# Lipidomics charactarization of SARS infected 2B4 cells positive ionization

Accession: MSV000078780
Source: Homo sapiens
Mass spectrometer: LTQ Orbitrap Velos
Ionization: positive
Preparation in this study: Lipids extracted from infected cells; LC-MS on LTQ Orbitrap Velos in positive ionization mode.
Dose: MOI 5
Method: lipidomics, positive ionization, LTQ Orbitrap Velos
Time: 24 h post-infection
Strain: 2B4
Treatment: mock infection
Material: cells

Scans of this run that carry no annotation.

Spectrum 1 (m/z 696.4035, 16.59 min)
strong (>30%): 150.947 283.020 291.168 335.193 553.239 679.384
medium (5-30%): 165.033 194.956 209.042 235.067 239.010 247.153 253.040 255.104 297.076 317.216 327.066 371.054 678.441
weak (<5%): 211.157 279.137 289.214 341.107 379.302 415.134 423.245 511.446 661.466

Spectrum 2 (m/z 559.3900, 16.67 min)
strong (>30%): 542.357
medium (5-30%): 418.281 499.363 543.059
weak (<5%): 416.283 417.271 541.423

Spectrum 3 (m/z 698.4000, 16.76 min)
strong (>30%): 285.030 291.175 335.206 555.233 681.387
medium (5-30%): 150.922 152.938 165.009 196.963 209.028 235.072 240.984 247.149 255.116 279.154 283.120 292.137 317.215 329.076 373.105 680.390
weak (<5%): 253.025 284.063 289.219 293.164 379.203 423.235 554.327

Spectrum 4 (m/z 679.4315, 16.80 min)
strong (>30%): 296.155 340.199 427.298 440.289 471.278 515.358 528.387 588.403 662.448
medium (5-30%): 239.108 252.126 283.136 310.183 383.264 384.222 396.261 441.305 484.334 485.344 500.345 531.301 544.378 545.329 559.349 572.419 603.376 616.420 661.419

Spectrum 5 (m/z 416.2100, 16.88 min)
strong (>30%): 119.042 120.025
medium (5-30%): 126.963 133.024 278.067 295.075 296.098 397.271 398.253 399.287
weak (<5%): 91.051 117.041 127.955 134.048 145.008 201.154 219.117 234.073 247.087 248.028 277.097 279.111 280.090 288.318 298.325 342.176 360.168 388.220

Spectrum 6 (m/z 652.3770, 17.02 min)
strong (>30%): 150.986 283.072 291.233 335.251 509.257 635.401
medium (5-30%): 165.061 184.046 195.022 209.080 235.110 239.035 247.177 253.122 259.136 297.125 317.249 327.081 371.101 634.544
weak (<5%): 191.091 211.090 255.113 279.157 341.208 379.271 467.378 508.573

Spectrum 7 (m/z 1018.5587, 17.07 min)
strong (>30%): 493.251 549.402 777.489 833.389 983.549 1000.465 1001.582
medium (5-30%): 468.402 496.473 703.385 758.836 776.547 825.737 831.460 841.690 843.374 877.562 881.667 895.687 925.419 933.838 955.609 957.577 965.638 974.637 975.830 991.059 1009.645

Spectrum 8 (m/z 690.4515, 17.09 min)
strong (>30%): 587.490 672.348 673.447
medium (5-30%): 183.979 305.189 349.163 357.318 447.188 505.501 543.341 549.390 556.245 561.307 592.518 599.349 603.494 605.128 616.316 617.388 620.331 629.178 630.343 631.377 634.420 644.282 654.251 655.463 660.344

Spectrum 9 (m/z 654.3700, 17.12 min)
strong (>30%): 152.953 285.057 291.188 335.219 510.235 511.220 636.371 637.373
medium (5-30%): 150.945 165.048 197.002 209.054 233.195 241.007 247.161 253.084 259.120 283.073 284.055 292.217 317.226 329.093 336.222 379.224 509.195 518.355 597.362 598.359

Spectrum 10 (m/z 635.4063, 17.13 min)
strong (>30%): 296.172 340.211 427.333 441.338 471.326 484.362 544.399 559.367 617.409 618.424
medium (5-30%): 239.122 252.134 283.137 310.183 312.189 378.206 383.291 396.305 424.385 440.324 487.294 500.398 501.323 515.337 528.412 529.371 565.395 572.401

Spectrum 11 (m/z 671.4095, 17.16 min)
strong (>30%): 615.367 653.435
medium (5-30%): 237.056 259.133 293.157 323.174 379.213 633.338 635.445 654.177
weak (<5%): 209.051 219.108 221.121 395.265 411.180 453.266 529.338 559.382 597.371 601.360 641.487

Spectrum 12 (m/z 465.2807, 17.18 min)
strong (>30%): 437.251
medium (5-30%): 237.155 353.190 363.133 391.254 409.192 419.231 447.294
weak (<5%): 111.020 149.118 167.080 193.083 195.080 255.142 283.105 365.293 377.278 395.207 405.298 421.272 429.282 448.250

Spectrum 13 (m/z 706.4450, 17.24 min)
strong (>30%): 689.453
medium (5-30%): 184.016 235.052 305.232 615.445 633.436 637.433 655.399 671.378 688.495
weak (<5%): 191.082 209.009 249.131 259.098 261.235 279.085 291.207 323.183 335.270 349.205 367.233 521.462 543.365 549.247 599.299 645.282 646.464 661.542

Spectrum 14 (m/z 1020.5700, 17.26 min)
strong (>30%): 494.350 550.346 778.454 779.452 834.581 835.502 1003.553
medium (5-30%): 265.181 493.275 495.277 549.370 551.324 777.425 985.530 1002.519
weak (<5%): 209.158 266.102 328.241 794.793 795.592 833.482 836.298 883.866 929.569 935.612 974.660 976.655 1004.458

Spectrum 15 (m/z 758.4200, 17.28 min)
strong (>30%): 183.978 493.237 741.374
medium (5-30%): 339.930 573.319 740.450
weak (<5%): 280.995 289.190 373.186 392.339 429.140 475.243 503.007 529.414 603.763 604.653 617.563 635.602 659.696 685.399 699.517 702.294 705.381 711.375 712.410 722.554 723.449 742.246

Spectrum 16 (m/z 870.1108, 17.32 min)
strong (>30%): 496.044
medium (5-30%): 339.965 514.042 853.114
weak (<5%): 468.052 496.672

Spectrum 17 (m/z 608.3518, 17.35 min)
strong (>30%): 465.185 591.342
medium (5-30%): 150.928 165.005 194.995 209.042 238.993 253.089 283.036 291.177 327.032 335.189 552.330
weak (<5%): 191.059 235.109 241.045 247.148 279.142 297.073 317.283 341.235 371.056 379.259 423.315 551.355 590.566

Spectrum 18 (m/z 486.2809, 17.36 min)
strong (>30%): 333.237 338.221 415.314
medium (5-30%): 281.151 323.197 334.240 416.318
weak (<5%): 121.064 133.085 161.096 165.090 174.103 201.125 227.128 233.149 263.159 270.278 291.229 297.146 298.156 311.196 315.177 326.217 337.212 354.217 397.245 449.356 467.321

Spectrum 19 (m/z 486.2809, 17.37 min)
strong (>30%): 338.208 415.308
medium (5-30%): 333.234 337.209 353.192 354.210 416.321 441.306
weak (<5%): 297.112 298.129 315.144 326.231 334.248 359.168 360.165 468.319 469.268

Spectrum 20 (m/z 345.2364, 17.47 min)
strong (>30%): 245.113 327.197
medium (5-30%): 233.060 289.154 313.212 315.158
weak (<5%): 120.985 219.127 239.084 243.250 246.134 261.205 263.219 271.210 285.152 299.191 301.254 303.209 309.217 317.199 326.182 328.144 329.156

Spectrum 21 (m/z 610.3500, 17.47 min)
strong (>30%): 153.011
medium (5-30%): 121.064 147.079 151.014 152.018 165.090 197.037 209.115 247.203 291.229
weak (<5%): 107.025 109.022 122.067 133.085 149.095 151.051 153.046 163.110 166.093 191.105 195.040 241.063 248.207 273.219 285.089 292.233 293.237 355.067

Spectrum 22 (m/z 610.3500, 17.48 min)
strong (>30%): 467.166 593.311
medium (5-30%): 150.936 152.944 165.026 209.043 253.066 283.034 285.033 291.186 292.160 329.085 335.204 355.037 465.154 466.206 592.317
weak (<5%): 196.996 235.067 241.011 247.136 284.048 293.214 297.064 336.208 373.111 379.210 593.949

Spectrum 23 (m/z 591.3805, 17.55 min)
strong (>30%): 296.164 427.285 440.314 515.325 574.391
medium (5-30%): 208.086 239.110 252.131 264.131 266.155 283.145 292.155 334.157 339.249 380.270 383.270 396.244 397.282 410.291 443.241 456.342 457.281 471.293 484.379 485.353 500.368 528.343 573.394

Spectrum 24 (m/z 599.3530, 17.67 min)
strong (>30%): 437.240 543.312
medium (5-30%): 221.055 347.220 395.229 581.253 582.350
weak (<5%): 159.076 175.062 203.062 205.174 219.052 267.205 269.199 277.051 295.199 305.140 313.257 323.154 333.250 377.275 379.225 438.246 544.322 553.317 563.390 569.379

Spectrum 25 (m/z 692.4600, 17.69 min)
strong (>30%): 184.008 601.366 619.362 657.413 675.459
medium (5-30%): 291.232 562.332 563.279 578.258 600.381 618.377 632.493 674.477
weak (<5%): 235.056 279.153 323.143 335.242 493.280 507.462 544.309 545.237 549.172 551.510 586.404 636.410 639.472 655.686 676.899

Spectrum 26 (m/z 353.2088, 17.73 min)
strong (>30%): 297.116 335.231
medium (5-30%): 227.049 241.060 269.109 283.102 315.209 317.213 325.239 336.256
weak (<5%): 175.087 191.146 203.117 213.174 215.098 251.107 261.195 271.198 279.166 291.204 293.200 295.115 307.275 309.287 310.195 311.255 316.164 318.311

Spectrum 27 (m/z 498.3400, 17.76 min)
strong (>30%): 184.055 479.376 480.345
medium (5-30%): 104.086 185.058 186.038
weak (<5%): 105.095 441.236 442.224 452.409 478.408 481.007 498.339

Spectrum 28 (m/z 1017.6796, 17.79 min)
strong (>30%): 496.342 522.350 625.451
medium (5-30%): 478.329 504.345 510.356 536.390 679.410
weak (<5%): 497.442 523.004 958.754 999.612

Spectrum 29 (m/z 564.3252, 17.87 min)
strong (>30%): 421.157
medium (5-30%): 150.943 209.052 283.046 291.178 547.301
weak (<5%): 165.029 194.990 238.998 247.222 253.084 297.123 327.056 335.219 546.370 564.332

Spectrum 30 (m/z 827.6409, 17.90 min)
strong (>30%): 496.332 628.563
medium (5-30%): 497.419 498.359 809.492 810.497 811.519
weak (<5%): 339.989 454.091 478.347 627.597 642.564 726.594 751.859 791.571 792.557

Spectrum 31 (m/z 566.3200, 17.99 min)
strong (>30%): 153.011
medium (5-30%): 121.064 147.079 151.014 165.090 209.115 247.204 291.229
weak (<5%): 93.069 109.022 122.067 133.085 149.095 152.018 153.046 163.110 166.093 191.105 197.037 197.074 241.063 285.088 292.233 293.237 423.156

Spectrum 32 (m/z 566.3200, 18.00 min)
strong (>30%): 423.156
medium (5-30%): 152.951 209.056 285.056 291.195 335.221 422.190 549.335
weak (<5%): 150.970 165.029 197.000 241.016 253.073 297.107 329.082 421.197 536.445 548.570

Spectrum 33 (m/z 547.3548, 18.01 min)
strong (>30%): 396.313 441.350 471.322 484.352 530.373
medium (5-30%): 252.156 290.191 292.171 339.260 352.262 353.273 366.285 371.268 378.216 383.295 399.260 413.259 424.323 427.267 440.478 456.350 529.344
weak (<5%): 264.176 357.253 401.267 411.328 412.315 455.315

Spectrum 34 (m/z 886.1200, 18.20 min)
strong (>30%): 510.083 512.087
medium (5-30%): 339.963 342.047 511.101 528.127 530.076 868.984
weak (<5%): 282.938 341.147 484.190 524.364 529.211 574.334 625.638 701.665 867.564 869.657

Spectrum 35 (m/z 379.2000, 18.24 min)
strong (>30%): 323.085 343.151 347.145
medium (5-30%): 344.157 346.156 351.226 361.219 362.167
weak (<5%): 177.099 250.043 251.164 253.158 263.125 267.101 271.220 295.204 304.246 305.160 306.162 308.240 309.221 319.230 333.219 335.297 337.204 345.173 348.126 360.218

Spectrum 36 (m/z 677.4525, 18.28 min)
strong (>30%): 617.419 660.434
medium (5-30%): 659.395
weak (<5%): 515.302 621.398

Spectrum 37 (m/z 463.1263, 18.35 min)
strong (>30%): 389.160 445.316
medium (5-30%): 197.008 381.280 407.234 417.245 420.236 425.205 427.302 431.393 435.396 444.415 446.260
weak (<5%): 308.277 333.305 347.252 351.203 360.318 361.309 363.279 375.274 390.343 393.290 403.288 405.275 406.288 419.300 454.538

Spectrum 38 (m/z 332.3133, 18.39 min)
strong (>30%): 332.308
medium (5-30%): 122.029 284.270 314.283
weak (<5%): 245.250 270.333 271.319 285.108 296.282 313.381 315.317

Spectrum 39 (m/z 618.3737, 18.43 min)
strong (>30%): 531.268 573.459 600.442 601.392 618.369
medium (5-30%): 235.180 291.326 292.289 335.295 336.348 341.306 364.210 433.287 447.260 475.363 492.407 529.416 530.414 545.357 558.368 562.405 572.401 574.497 575.421 582.569 583.413 588.548 609.466

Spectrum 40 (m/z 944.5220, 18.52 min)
strong (>30%): 549.310 703.363 793.452 833.569 926.645 927.538
medium (5-30%): 254.221 410.138 494.406 569.261 618.276 684.660 704.484 744.621 759.480 774.393 803.405 808.550 821.450 871.592 884.791 888.459 898.635 900.505 901.464 908.605 909.621 925.862

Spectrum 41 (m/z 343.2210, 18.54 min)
strong (>30%): 287.151 315.177 325.192
medium (5-30%): 231.191 233.219 240.283 243.206 259.133 273.153 283.160 286.268 297.231 299.235 301.240 307.165 324.335 326.207 327.013
weak (<5%): 217.050 227.209 229.184 261.215 269.221 282.302 285.262 311.151 313.100 316.135

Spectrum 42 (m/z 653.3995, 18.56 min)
strong (>30%): 335.079 391.129 597.323 635.325 636.286
medium (5-30%): 183.975 259.111 341.298 367.301 369.272 377.173 468.413 485.198 493.326 510.319 511.232 530.354 541.285 583.364 598.406 604.420 607.360 617.366 618.268 623.182 637.209 638.974 645.021

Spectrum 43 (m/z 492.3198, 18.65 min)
strong (>30%): 184.071 195.138 300.284 362.157 363.168 379.168 380.163 386.307 403.173 418.220 436.229 456.381
medium (5-30%): 133.089 160.151 221.174 262.961 294.700 358.958 431.993

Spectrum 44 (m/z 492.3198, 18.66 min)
strong (>30%): 436.226 475.281
medium (5-30%): 300.312 403.178 419.234 435.235 456.394 457.277 474.324 475.960
weak (<5%): 184.105 288.277 317.217 351.364 404.054 418.314 421.333 422.292 429.365 433.299 446.325 447.359 448.322 449.219 454.399 455.459 473.417 477.063

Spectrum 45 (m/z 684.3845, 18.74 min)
strong (>30%): 667.352
medium (5-30%): 419.266 429.154 573.306 666.384
weak (<5%): 183.995 341.097 355.088 475.344 493.193 596.089 597.065 628.335 648.521 649.430 654.386 669.168

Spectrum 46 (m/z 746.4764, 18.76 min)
strong (>30%): 184.024 599.304 605.538 617.330 655.397 673.351 711.453
medium (5-30%): 561.335 703.546 728.363 729.400 746.467
weak (<5%): 291.212 315.215 335.273 463.391 491.339 543.360 559.372 573.479 656.536 674.126 678.588 685.620 712.448 716.571 730.083 731.030

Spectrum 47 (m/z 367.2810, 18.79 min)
strong (>30%): 247.236 265.239 311.171 349.264
medium (5-30%): 81.095 83.096 95.107 97.079 109.097 121.077 123.087 135.081 137.063 149.107 151.116 153.109 163.104 165.144 177.136 191.164 257.215 275.226 293.251 297.111 310.233 321.279 331.250 339.195

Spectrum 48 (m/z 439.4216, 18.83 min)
strong (>30%): 403.281
medium (5-30%): 195.137 203.105 281.125 315.156 315.226 327.076 329.242 333.236 351.203 365.220 369.175 383.137 401.298
weak (<5%): 95.085 109.101 112.999 133.085 239.147 245.149 250.177 251.160 303.228 339.204 353.209 376.316 383.220 421.269

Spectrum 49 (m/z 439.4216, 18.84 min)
strong (>30%): 403.289 422.315
medium (5-30%): 315.167 327.184 351.203 352.306 369.177 383.192 404.281 421.271
weak (<5%): 239.119 250.135 309.030 339.168 353.218 355.209 361.124 365.197 370.157 371.215 376.362 379.311 384.145 393.260 395.329 401.361 411.289 422.936

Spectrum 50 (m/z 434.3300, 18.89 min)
strong (>30%): 333.237 434.329
medium (5-30%): 334.240 363.248
weak (<5%): 124.999 184.072 263.160 364.251 403.315 404.318 415.315 416.319

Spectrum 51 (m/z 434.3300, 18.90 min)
strong (>30%): 333.228 334.205 363.219 364.236
medium (5-30%): 403.292 404.294 415.313 416.308
weak (<5%): 328.299 334.824 345.227 417.330
